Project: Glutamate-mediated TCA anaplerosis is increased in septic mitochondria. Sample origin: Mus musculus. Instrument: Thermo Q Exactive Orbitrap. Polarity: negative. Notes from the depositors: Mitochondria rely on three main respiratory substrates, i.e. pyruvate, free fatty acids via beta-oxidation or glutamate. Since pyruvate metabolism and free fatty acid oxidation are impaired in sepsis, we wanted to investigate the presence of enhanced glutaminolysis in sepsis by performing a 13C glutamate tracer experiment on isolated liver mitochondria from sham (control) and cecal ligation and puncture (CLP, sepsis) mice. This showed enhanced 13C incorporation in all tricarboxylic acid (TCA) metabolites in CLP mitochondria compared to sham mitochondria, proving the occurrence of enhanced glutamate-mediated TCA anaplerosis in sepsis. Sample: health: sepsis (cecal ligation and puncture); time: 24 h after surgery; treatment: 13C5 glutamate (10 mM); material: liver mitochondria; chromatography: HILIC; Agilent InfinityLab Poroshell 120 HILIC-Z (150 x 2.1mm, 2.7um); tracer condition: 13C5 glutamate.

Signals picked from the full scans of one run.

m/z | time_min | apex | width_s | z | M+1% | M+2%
305.165 | 27.17 | 2.2e5 | 8 | - | - | -
100.077 | 27.18 | 5.0e5 | 9 | - | - | -
241.145 | 27.18 | 3.3e5 | 8 | 1 | 18 | -
199.146 | 27.19 | 3.5e6 | 8 | 1 | 10 | -
269.188 | 27.19 | 1.2e6 | 8 | 1 | 19 | -
227.177 | 27.19 | 8.9e5 | 7 | 1 | 14 | -
330.230 | 27.19 | 3.8e5 | 9 | 1 | 21 | -
512.409 | 27.19 | 3.2e5 | 5 | 1 | 33 | -
391.184 | 27.19 | 2.6e5 | 6 | - | - | -
568.497 | 27.19 | 2.5e5 | 8 | 1 | 32 | -
183.187 | 27.20 | 9.8e5 | 6 | 1 | 12 | -
309.181 | 27.20 | 7.8e5 | 6 | 1 | 16 | -
284.224 | 27.20 | 7.1e5 | 9 | 1 | 19 | -
399.324 | 27.21 | 1.8e6 | 12 | 1 | 24 | -
181.172 | 27.21 | 3.2e5 | 7 | - | - | -
87.045 | 27.22 | 4.6e6 | 9 | - | - | -
339.303 | 27.22 | 2.8e6 | 11 | 1 | 21 | 2
375.280 | 27.22 | 3.4e5 | 12 | - | - | -
384.244 | 27.22 | 2.5e5 | 8 | - | - | -
697.539 | 27.22 | 2.3e5 | 5 | 1 | 44 | -
508.378 | 27.22 | 2.3e5 | 8 | 1 | 33 | -
298.165 | 27.24 | 6.6e5 | 6 | 1 | 16 | -
216.161 | 27.24 | 5.2e5 | 6 | 1 | 12 | -
380.168 | 27.24 | 2.4e5 | 6 | - | - | -
353.246 | 27.26 | 2.1e6 | 6 | 1 | 21 | -
299.235 | 27.26 | 1.4e6 | 8 | 1 | 19 | -
280.193 | 27.27 | 1.8e6 | 10 | 1 | 17 | -
237.151 | 27.28 | 1.5e6 | 9 | 1 | 15 | -
401.340 | 27.28 | 1.4e6 | 11 | 1 | 22 | -
276.162 | 27.29 | 1.1e6 | 6 | 1 | 14 | -
377.295 | 27.30 | 2.2e5 | 11 | - | - | -
367.262 | 27.31 | 3.8e5 | 6 | - | - | -
140.109 | 27.32 | 2.2e6 | 8 | 1 | 8 | -
326.235 | 27.32 | 1.7e6 | 8 | 1 | 18 | -
194.156 | 27.32 | 1.0e6 | 8 | 1 | 13 | -
302.190 | 27.32 | 2.4e5 | 7 | 1 | 19 | 36
266.214 | 27.33 | 1.9e6 | 8 | 1 | 17 | -
212.166 | 27.34 | 5.4e5 | 27 | 1 | 15 | -
309.172 | 27.34 | 5.1e5 | 5 | 1 | 21 | -
87.045 | 27.36 | 4.6e6 | 8 | - | - | -
157.124 | 27.36 | 2.2e6 | 8 | 1 | 9 | -
239.127 | 27.36 | 3.3e5 | 6 | - | - | -
227.166 | 27.37 | 2.4e6 | 9 | 1 | 14 | -
281.225 | 27.37 | 1.4e6 | 9 | 1 | 18 | -
341.246 | 27.40 | 5.8e5 | 9 | 1 | 18 | -
306.209 | 27.41 | 4.2e5 | 5 | 1 | 15 | -
256.193 | 27.44 | 1.8e6 | 6 | 1 | 13 | -
265.230 | 27.45 | 4.2e6 | 9 | 1 | 17 | 2
312.292 | 27.45 | 5.5e5 | 17 | 1 | 20 | -
396.277 | 27.45 | 2.2e5 | 17 | - | - | -
297.219 | 27.45 | 2.0e5 | 10 | - | - | -
213.150 | 27.47 | 4.2e5 | 8 | 1 | 16 | -
210.151 | 27.48 | 4.8e6 | 2 | - | - | -
362.246 | 27.49 | 4.9e5 | 8 | 1 | 23 | -
210.151 | 27.52 | 5.0e6 | 13 | - | - | -
295.240 | 27.52 | 1.1e6 | 10 | 1 | 19 | -
499.308 | 27.52 | 3.8e5 | 11 | 1 | 36 | -
270.209 | 27.52 | 3.4e5 | 6 | 1 | 15 | -
419.293 | 27.52 | 3.2e5 | 9 | 1 | 32 | -
229.182 | 27.52 | 2.1e5 | 8 | - | - | -
290.198 | 27.54 | 4.1e5 | 8 | 1 | 17 | -
257.177 | 27.56 | 7.3e5 | 6 | 1 | 15 | -
275.187 | 27.58 | 3.1e6 | 15 | - | - | -
125.098 | 27.59 | 1.8e6 | 14 | 1 | 7 | -
300.219 | 27.59 | 3.5e5 | 6 | 1 | 17 | -
87.045 | 27.60 | 4.5e6 | 13 | - | - | -
205.124 | 27.60 | 1.5e6 | 5 | 1 | 13 | -
265.182 | 27.60 | 2.0e5 | 9 | - | - | -
243.161 | 27.61 | 1.2e6 | 6 | 1 | 13 | -
276.191 | 27.61 | 4.8e5 | 16 | - | - | -
321.256 | 27.62 | 2.9e5 | 8 | 1 | 27 | -
142.124 | 27.63 | 5.5e5 | 19 | - | - | -
395.329 | 27.64 | 7.0e5 | 7 | 1 | 25 | -
268.193 | 27.65 | 1.2e6 | 6 | 1 | 17 | -
249.151 | 27.65 | 7.7e5 | 7 | 1 | 16 | -
201.150 | 27.65 | 4.4e5 | 9 | 1 | 14 | -
350.196 | 27.65 | 2.6e5 | 5 | - | - | -
407.199 | 27.66 | 3.9e5 | 8 | 1 | 24 | -
449.265 | 27.67 | 4.0e6 | 6 | 1 | 23 | 3
531.268 | 27.67 | 7.3e5 | 6 | 1 | 29 | -
757.509 | 27.67 | 3.8e5 | 5 | 1 | 44 | -
368.259 | 27.67 | 2.6e5 | 6 | - | - | -
471.247 | 27.67 | 2.0e5 | 5 | 1 | 25 | -
735.528 | 27.68 | 7.3e5 | 5 | 1 | 47 | -
128.108 | 27.68 | 4.7e5 | 6 | - | - | -
279.209 | 27.69 | 2.5e5 | 6 | - | - | -
699.535 | 27.69 | 2.0e5 | 6 | - | - | -
297.219 | 27.70 | 3.6e5 | 7 | 1 | 26 | -
295.204 | 27.71 | 6.2e5 | 9 | 1 | 23 | -
219.125 | 27.71 | 5.1e5 | 8 | - | - | -
242.141 | 27.71 | 4.7e5 | 8 | - | - | -
143.072 | 27.71 | 2.7e5 | 9 | - | - | -
210.151 | 27.72 | 4.9e6 | 5 | - | - | -
239.127 | 27.72 | 3.0e6 | 7 | 1 | 13 | -
141.092 | 27.72 | 7.8e5 | 11 | - | - | -
321.131 | 27.72 | 7.2e5 | 7 | 1 | 15 | -
263.166 | 27.72 | 5.2e5 | 6 | 1 | 17 | -
245.188 | 27.72 | 3.2e5 | 10 | - | - | -
282.208 | 27.73 | 3.9e6 | 22 | 1 | 17 | 2
169.087 | 27.73 | 1.2e6 | 8 | 1 | 9 | -
547.330 | 27.75 | 7.3e5 | 6 | 1 | 42 | -
381.193 | 27.76 | 1.7e6 | 5 | 1 | 21 | -
311.170 | 27.76 | 2.1e5 | 10 | - | - | -
321.172 | 27.77 | 6.6e5 | 6 | 1 | 18 | -
211.135 | 27.77 | 4.1e5 | 74 | - | - | -
408.311 | 27.78 | 1.2e6 | 7 | 1 | 23 | -
248.081 | 27.78 | 2.0e5 | 9 | - | - | -
197.098 | 27.79 | 5.2e5 | 9 | 1 | 14 | -
490.315 | 27.79 | 2.6e5 | 7 | 1 | 28 | -
222.151 | 27.79 | 2.0e5 | 6 | - | - | -
278.177 | 27.80 | 9.0e5 | 6 | 1 | 16 | -
514.286 | 27.81 | 7.1e5 | 5 | 1 | 30 | -
194.083 | 27.81 | 3.0e5 | 6 | - | - | -
241.182 | 27.82 | 3.2e5 | 11 | - | - | -
300.219 | 27.84 | 4.3e5 | 9 | 1 | 17 | -
360.240 | 27.84 | 2.6e5 | 9 | - | - | -
447.136 | 27.85 | 1.5e6 | 5 | 1 | 21 | -
283.257 | 27.85 | 2.0e5 | 11 | - | - | -
210.151 | 27.86 | 4.8e6 | 13 | - | - | -
299.235 | 27.86 | 1.7e6 | 16 | 1 | 18 | -
169.124 | 27.86 | 2.4e5 | 20 | - | - | -
324.292 | 27.90 | 3.0e5 | 8 | 1 | 19 | -
235.135 | 27.91 | 1.7e6 | 8 | 1 | 16 | -
87.045 | 27.93 | 3.9e6 | 2 | - | - | -
227.214 | 27.93 | 4.1e5 | 6 | 1 | 17 | -
329.246 | 27.93 | 3.6e5 | 6 | 1 | 19 | -
270.209 | 27.94 | 3.2e5 | 7 | 1 | 23 | -
263.166 | 27.94 | 2.3e5 | 8 | - | - | -
343.214 | 27.94 | 2.3e5 | 6 | - | - | -
283.257 | 27.98 | 2.3e5 | 12 | - | - | -
87.045 | 27.99 | 4.6e6 | 4 | - | - | -
419.293 | 28.00 | 4.8e5 | 11 | 1 | 23 | -
494.398 | 28.01 | 2.5e5 | 7 | 1 | 31 | -
210.151 | 28.02 | 4.4e6 | 2 | - | - | -
344.245 | 28.02 | 1.8e6 | 8 | 1 | 19 | -
342.230 | 28.02 | 3.4e5 | 17 | 1 | 22 | -
320.201 | 28.02 | 2.7e5 | 6 | - | - | -
317.246 | 28.03 | 6.0e5 | 7 | 1 | 19 | -
257.224 | 28.03 | 4.6e5 | 6 | 1 | 21 | -
362.282 | 28.03 | 2.0e5 | 6 | - | - | -
467.351 | 28.05 | 5.4e5 | 10 | 1 | 31 | -
226.182 | 28.05 | 2.7e5 | 15 | - | - | -
283.112 | 28.06 | 2.1e5 | 5 | - | - | -
515.409 | 28.07 | 4.7e5 | 5 | 1 | 29 | -
488.409 | 28.07 | 2.2e5 | 5 | 1 | 32 | -
412.270 | 28.08 | 4.1e5 | 6 | 1 | 22 | -
284.185 | 28.08 | 3.3e5 | 6 | - | - | -
356.207 | 28.08 | 2.9e5 | 5 | - | - | -
476.187 | 28.08 | 2.6e5 | 8 | - | - | -
434.177 | 28.08 | 2.4e5 | 7 | - | - | -
380.168 | 28.08 | 2.0e5 | 7 | - | - | -
394.184 | 28.09 | 2.9e6 | 7 | 1 | 17 | -
483.343 | 28.09 | 1.8e6 | 5 | 1 | 23 | -
126.129 | 28.09 | 1.5e6 | 6 | 1 | 8 | -
565.347 | 28.09 | 6.1e5 | 5 | 1 | 30 | -
536.432 | 28.09 | 5.3e5 | 6 | 1 | 32 | -
514.450 | 28.09 | 5.0e5 | 6 | 1 | 27 | -
461.361 | 28.09 | 4.8e5 | 5 | 1 | 30 | -
562.453 | 28.09 | 3.0e5 | 5 | 1 | 32 | -
352.173 | 28.09 | 2.6e5 | 6 | - | - | -
315.155 | 28.09 | 2.6e5 | 6 | - | - | -
298.203 | 28.10 | 1.0e6 | 15 | 1 | 17 | -
298.165 | 28.10 | 4.2e5 | 6 | 1 | 14 | -
531.404 | 28.10 | 3.2e5 | 6 | 1 | 31 | -
325.149 | 28.10 | 2.6e5 | 8 | - | - | -
483.154 | 28.10 | 2.3e5 | 9 | - | - | -
283.258 | 28.12 | 2.0e5 | 14 | - | - | -
210.151 | 28.13 | 4.5e6 | 6 | - | - | -
626.429 | 28.13 | 6.5e5 | 4 | 1 | 37 | -
356.245 | 28.13 | 3.1e5 | 6 | - | - | -
431.222 | 28.14 | 1.4e6 | 6 | 1 | 22 | 33
280.193 | 28.14 | 8.9e5 | 9 | 1 | 17 | -
531.335 | 28.14 | 3.4e5 | 8 | 1 | 34 | -
284.224 | 28.14 | 2.8e5 | 19 | - | - | -
622.398 | 28.14 | 2.4e5 | 6 | 1 | 42 | -
499.293 | 28.14 | 2.3e5 | 7 | 1 | 27 | -
311.188 | 28.14 | 2.1e5 | 6 | - | - | -
477.249 | 28.15 | 7.6e5 | 6 | 1 | 26 | -
315.266 | 28.16 | 1.2e6 | 10 | 1 | 17 | -
337.287 | 28.17 | 2.5e6 | 9 | 1 | 21 | 2
277.146 | 28.17 | 7.2e5 | 5 | 1 | 19 | -
349.240 | 28.17 | 2.9e5 | 6 | 1 | 28 | -
283.257 | 28.17 | 2.7e5 | 5 | - | - | -
206.156 | 28.18 | 1.1e6 | 8 | 1 | 14 | -
290.177 | 28.18 | 4.8e5 | 5 | 1 | 17 | -
285.118 | 28.18 | 3.4e5 | 4 | - | - | -
233.156 | 28.18 | 2.7e5 | 7 | - | - | -
250.182 | 28.18 | 2.0e5 | 9 | - | - | -
365.246 | 28.19 | 4.1e5 | 8 | 1 | 23 | -
254.214 | 28.19 | 2.0e5 | 7 | - | - | -
365.269 | 28.20 | 2.4e6 | 79 | 1 | 22 | -
447.272 | 28.20 | 5.5e5 | 65 | 1 | 27 | -
393.230 | 28.21 | 3.2e6 | 7 | 1 | 26 | -
210.151 | 28.22 | 4.3e6 | 9 | - | - | -
193.124 | 28.22 | 5.6e5 | 9 | 1 | 13 | -
283.257 | 28.22 | 2.5e5 | 9 | - | - | -
242.141 | 28.23 | 3.8e5 | 8 | - | - | -
283.273 | 28.23 | 2.8e5 | 15 | - | - | -
143.072 | 28.25 | 2.6e5 | 9 | - | - | -
501.324 | 28.25 | 2.2e5 | 8 | - | - | -
293.188 | 28.26 | 2.2e5 | 9 | - | - | -
297.219 | 28.27 | 7.4e5 | 8 | 1 | 17 | -
357.313 | 28.28 | 3.5e5 | 12 | 1 | 27 | -
281.225 | 28.28 | 3.0e5 | 9 | - | - | -
499.308 | 28.30 | 4.2e5 | 6 | 1 | 38 | -
381.277 | 28.31 | 1.5e6 | 6 | 1 | 21 | -
171.140 | 28.31 | 1.0e6 | 9 | 1 | 12 | -
215.166 | 28.31 | 8.6e5 | 6 | 1 | 14 | -
359.185 | 28.31 | 5.8e5 | 6 | 1 | 20 | -
275.166 | 28.31 | 2.5e5 | 7 | - | - | -
312.267 | 28.32 | 2.2e5 | 9 | - | - | -
299.164 | 28.32 | 2.1e5 | 6 | - | - | -
241.182 | 28.32 | 4.5e5 | 10 | 1 | 19 | -
408.311 | 28.32 | 3.0e5 | 9 | - | - | -
326.307 | 28.33 | 4.4e6 | 8 | 1 | 22 | 2
417.266 | 28.33 | 3.6e5 | 6 | 1 | 34 | -
439.308 | 28.33 | 2.1e5 | 31 | - | - | -
271.193 | 28.34 | 7.1e5 | 6 | 1 | 16 | -
351.266 | 28.34 | 5.2e5 | 14 | 1 | 22 | -
210.151 | 28.37 | 3.9e6 | 10 | - | - | -
269.132 | 28.37 | 3.3e5 | 6 | 1 | 22 | -
283.193 | 28.37 | 2.1e5 | 7 | - | - | -
224.166 | 28.38 | 4.8e5 | 8 | 1 | 12 | -
279.245 | 28.38 | 4.6e5 | 9 | 1 | 26 | -
283.274 | 28.38 | 2.4e5 | 6 | - | - | -
352.251 | 28.40 | 2.1e5 | 9 | - | - | -
256.229 | 28.41 | 4.2e6 | 7 | 1 | 18 | -
192.140 | 28.41 | 7.5e5 | 9 | 1 | 16 | -
243.197 | 28.41 | 3.2e5 | 6 | - | - | -
741.618 | 28.41 | 2.3e5 | 8 | - | - | -
491.349 | 28.42 | 1.2e6 | 6 | 1 | 31 | 5
172.135 | 28.42 | 1.1e6 | 8 | 1 | 11 | -
401.340 | 28.42 | 3.5e5 | 16 | - | - | -
337.251 | 28.42 | 2.9e5 | 7 | - | - | -
254.214 | 28.42 | 2.4e5 | 10 | 1 | 21 | -
450.361 | 28.43 | 1.7e6 | 67 | - | - | -
364.212 | 28.43 | 6.6e5 | 6 | - | - | -
463.319 | 28.43 | 2.6e5 | 6 | 1 | 24 | -
272.224 | 28.44 | 3.7e6 | 8 | 1 | 15 | -
358.261 | 28.44 | 3.9e5 | 7 | 1 | 26 | -
170.119 | 28.44 | 3.7e5 | 11 | - | - | -
226.182 | 28.44 | 3.5e5 | 6 | - | - | -
308.201 | 28.44 | 2.6e5 | 6 | - | - | -
285.127 | 28.45 | 1.6e6 | 5 | 1 | 15 | -
277.146 | 28.46 | 9.9e5 | 5 | 1 | 16 | -
212.166 | 28.46 | 2.5e5 | 13 | - | - | -
182.156 | 28.46 | 2.2e5 | 9 | - | - | -
315.138 | 28.46 | 2.2e5 | 4 | - | - | -
249.154 | 28.47 | 5.2e5 | 17 | 1 | 16 | -
283.259 | 28.47 | 2.5e5 | 42 | - | - | -
451.364 | 28.48 | 4.7e5 | 68 | - | - | -
531.302 | 28.48 | 2.3e5 | 6 | - | - | -
239.166 | 28.49 | 5.6e5 | 5 | 1 | 17 | -
497.169 | 28.51 | 1.2e6 | 13 | 1 | 25 | -
329.250 | 28.51 | 1.1e6 | 49 | 1 | 25 | -
220.084 | 28.51 | 3.7e5 | 11 | - | - | -
255.227 | 28.52 | 4.5e5 | 6 | - | - | -
208.099 | 28.52 | 2.3e5 | 6 | - | - | -
374.202 | 28.52 | 2.0e5 | 5 | - | - | -
267.115 | 28.54 | 2.7e5 | 7 | - | - | -
445.201 | 28.55 | 1.1e6 | 5 | 1 | 21 | -
534.283 | 28.55 | 2.1e5 | 61 | - | - | -
288.219 | 28.56 | 2.9e5 | 6 | - | - | -
210.151 | 28.57 | 4.0e6 | 8 | - | - | -
283.257 | 28.57 | 2.9e5 | 41 | - | - | -
283.273 | 28.57 | 2.5e5 | 14 | - | - | -
457.403 | 28.58 | 7.2e5 | 47 | 1 | 31 | -
255.161 | 28.58 | 3.2e5 | 5 | - | - | -
441.335 | 28.58 | 2.9e5 | 6 | 1 | 29 | -
491.348 | 28.61 | 5.1e5 | 7 | - | - | -
330.176 | 28.61 | 2.4e5 | 5 | - | - | -
248.081 | 28.62 | 7.8e5 | 14 | - | - | -
255.240 | 28.63 | 9.0e5 | 16 | - | - | -
311.308 | 28.63 | 3.6e5 | 8 | 1 | 23 | -
352.160 | 28.63 | 2.8e5 | 6 | 1 | 21 | -
604.364 | 28.63 | 4.0e5 | 210 | - | - | -
255.226 | 28.65 | 9.0e5 | 16 | - | - | -
257.177 | 28.65 | 2.6e5 | 7 | - | - | -
308.224 | 28.66 | 4.8e5 | 8 | 1 | 18 | -
128.108 | 28.66 | 4.1e5 | 7 | - | - | -
309.242 | 28.66 | 3.7e5 | 25 | 1 | 21 | -
498.291 | 28.66 | 2.5e5 | 5 | 1 | 33 | -
359.293 | 28.66 | 2.2e5 | 13 | - | - | -
367.261 | 28.67 | 3.1e6 | 5 | 1 | 20 | -
279.209 | 28.67 | 1.1e6 | 7 | 1 | 17 | -
353.282 | 28.67 | 4.1e5 | 13 | - | - | -
283.273 | 28.67 | 2.6e5 | 9 | - | - | -
223.182 | 28.67 | 2.5e5 | 7 | - | - | -
148.053 | 28.67 | 2.5e5 | 7 | - | - | -
255.221 | 28.67 | 2.0e5 | 2 | - | - | -
309.208 | 28.68 | 6.2e5 | 6 | 1 | 20 | -
299.271 | 28.68 | 4.1e5 | 16 | 1 | 19 | -
413.304 | 28.68 | 2.4e5 | 8 | - | - | -
357.241 | 28.68 | 2.1e5 | 7 | - | - | -
385.224 | 28.69 | 1.8e6 | 6 | 1 | 21 | -
309.154 | 28.69 | 1.4e6 | 7 | 1 | 21 | -
465.228 | 28.70 | 7.1e5 | 6 | 1 | 23 | 11
255.199 | 28.70 | 3.3e5 | 9 | - | - | -
320.224 | 28.70 | 3.2e5 | 7 | - | - | -
553.460 | 28.70 | 2.1e5 | 6 | - | - | -
150.002 | 28.70 | 2.0e5 | 17 | - | - | -
311.224 | 28.71 | 1.0e6 | 9 | 1 | 20 | -
204.176 | 28.71 | 5.2e5 | 5 | 1 | 18 | -
183.140 | 28.71 | 3.5e5 | 8 | - | - | -
283.193 | 28.71 | 2.0e5 | 13 | - | - | -
255.227 | 28.72 | 1.8e6 | 10 | - | - | -
276.162 | 28.72 | 6.7e5 | 6 | 1 | 17 | -
302.235 | 28.73 | 1.7e6 | 5 | 1 | 15 | -
653.621 | 28.73 | 2.6e5 | 22 | - | - | -
229.182 | 28.73 | 2.1e5 | 9 | - | - | -
467.351 | 28.73 | 2.0e5 | 10 | - | - | -
210.151 | 28.74 | 4.1e6 | 62 | - | - | -
298.203 | 28.74 | 6.3e5 | 9 | 1 | 17 | -
140.108 | 28.74 | 5.1e5 | 9 | - | - | -
266.214 | 28.74 | 2.2e5 | 17 | - | - | -
253.182 | 28.76 | 3.2e5 | 7 | - | - | -
283.275 | 28.77 | 2.0e5 | 5 | - | - | -
255.241 | 28.79 | 1.5e6 | 19 | 1 | 8 | -
172.143 | 28.79 | 9.5e5 | 6 | - | - | -
253.143 | 28.79 | 6.8e5 | 7 | 1 | 16 | -
265.131 | 28.79 | 2.7e5 | 9 | - | - | -
283.273 | 28.79 | 2.2e5 | 10 | - | - | -
437.327 | 28.79 | 2.1e5 | 22 | - | - | -
313.239 | 28.80 | 8.6e5 | 12 | 1 | 25 | -
344.245 | 28.80 | 4.1e5 | 14 | 1 | 22 | -
281.225 | 28.80 | 2.3e5 | 7 | - | - | -
351.222 | 28.81 | 2.1e5 | 25 | - | - | -
192.140 | 28.82 | 2.1e5 | 7 | - | - | -
249.151 | 28.83 | 3.1e6 | 5 | 1 | 18 | -
255.227 | 28.83 | 2.5e6 | 8 | 1 | 20 | -
339.244 | 28.83 | 2.0e5 | 12 | - | - | -
248.167 | 28.84 | 1.1e6 | 10 | 1 | 17 | -
384.241 | 28.84 | 4.8e5 | 20 | - | - | -
284.224 | 28.84 | 2.8e5 | 15 | - | - | -
540.510 | 28.85 | 4.0e5 | 26 | - | - | -
615.460 | 28.85 | 3.1e5 | 19 | 1 | 40 | -
452.280 | 28.86 | 4.2e6 | 148 | - | - | -
533.457 | 28.86 | 2.0e6 | 22 | 1 | 36 | -
291.161 | 28.86 | 1.2e6 | 7 | 1 | 21 | -
295.138 | 28.86 | 6.3e5 | 13 | - | - | -
371.329 | 28.86 | 5.4e5 | 6 | 1 | 22 | -
256.193 | 28.86 | 2.8e5 | 6 | - | - | -
511.475 | 28.86 | 4.5e6 | 20 | 1 | 33 | 7
587.509 | 28.86 | 1.1e6 | 37 | 1 | 36 | -
561.489 | 28.86 | 5.7e5 | 43 | 1 | 39 | -
288.219 | 28.86 | 3.0e5 | 5 | - | - | -
424.356 | 28.86 | 2.2e5 | 6 | - | - | -
419.241 | 28.87 | 1.2e6 | 25 | - | - | -
279.197 | 28.87 | 6.8e5 | 4 | 1 | 21 | -
212.166 | 28.87 | 5.7e5 | 10 | 1 | 18 | -
255.228 | 28.89 | 2.1e6 | 20 | 1 | 15 | -
340.211 | 28.89 | 3.6e5 | 22 | 1 | 24 | -
750.565 | 28.89 | 3.4e5 | 34 | - | - | -
258.244 | 28.89 | 2.0e5 | 19 | - | - | -
498.291 | 28.90 | 1.5e6 | 5 | 1 | 25 | -
309.256 | 28.90 | 1.0e6 | 8 | 1 | 22 | -
529.449 | 28.90 | 3.3e5 | 7 | 1 | 28 | -
646.579 | 28.90 | 2.7e5 | 25 | 1 | 50 | -
539.506 | 28.91 | 1.1e6 | 32 | - | - | -
125.097 | 28.91 | 6.9e5 | 12 | 1 | 10 | -
601.525 | 28.91 | 3.3e5 | 33 | 1 | 45 | -
506.327 | 28.91 | 2.0e5 | 124 | - | - | -
255.227 | 28.92 | 2.3e6 | 14 | 1 | 19 | -
323.221 | 28.92 | 3.9e5 | 20 | 1 | 20 | -
776.580 | 28.92 | 3.3e5 | 35 | 1 | 66 | -
540.465 | 28.92 | 2.9e5 | 11 | 1 | 38 | -
453.283 | 28.93 | 1.0e6 | 137 | - | - | -
265.182 | 28.93 | 2.9e5 | 5 | - | - | -
317.140 | 28.94 | 3.9e5 | 5 | 1 | 18 | -
337.287 | 28.94 | 3.3e5 | 7 | - | - | -
256.244 | 28.94 | 3.0e5 | 30 | - | - | -
420.244 | 28.94 | 2.9e5 | 20 | - | - | -
531.335 | 28.94 | 2.8e5 | 5 | 1 | 37 | -
414.360 | 28.94 | 2.6e5 | 20 | - | - | -
338.271 | 28.95 | 5.6e5 | 6 | - | - | -
347.235 | 28.96 | 2.7e6 | 5 | 1 | 22 | -
194.119 | 28.96 | 1.0e6 | 5 | 1 | 16 | -
241.182 | 28.96 | 7.5e5 | 8 | 1 | 22 | -
263.166 | 28.96 | 2.9e5 | 6 | 1 | 23 | -
255.241 | 28.97 | 1.5e6 | 6 | - | - | -
409.309 | 28.97 | 7.0e5 | 6 | 1 | 31 | -
297.113 | 28.98 | 7.4e5 | 6 | 1 | 15 | 10
280.160 | 29.00 | 6.9e5 | 164 | - | - | -
95.953 | 29.00 | 4.4e5 | 83 | - | - | -
283.257 | 29.00 | 2.3e5 | 16 | - | - | -
227.214 | 29.01 | 4.8e5 | 8 | - | - | -
349.251 | 29.01 | 2.2e5 | 9 | - | - | -
220.135 | 29.02 | 3.4e5 | 7 | - | - | -
393.220 | 29.02 | 2.6e5 | 6 | 1 | 30 | -
287.235 | 29.02 | 2.0e5 | 9 | - | - | -
483.455 | 29.02 | 2.0e5 | 5 | 1 | 40 | -
257.241 | 29.03 | 2.7e6 | 3 | - | - | -
358.261 | 29.03 | 6.0e5 | 8 | 1 | 18 | -
400.218 | 29.03 | 5.4e5 | 7 | 1 | 24 | -
296.224 | 29.03 | 2.5e5 | 6 | - | - | -
309.208 | 29.03 | 2.3e5 | 13 | - | - | -
371.329 | 29.04 | 2.0e6 | 11 | 1 | 22 | -
313.079 | 29.04 | 7.1e5 | 6 | - | - | -
297.048 | 29.04 | 2.3e5 | 6 | - | - | -
283.138 | 29.05 | 8.2e5 | 9 | 1 | 21 | -
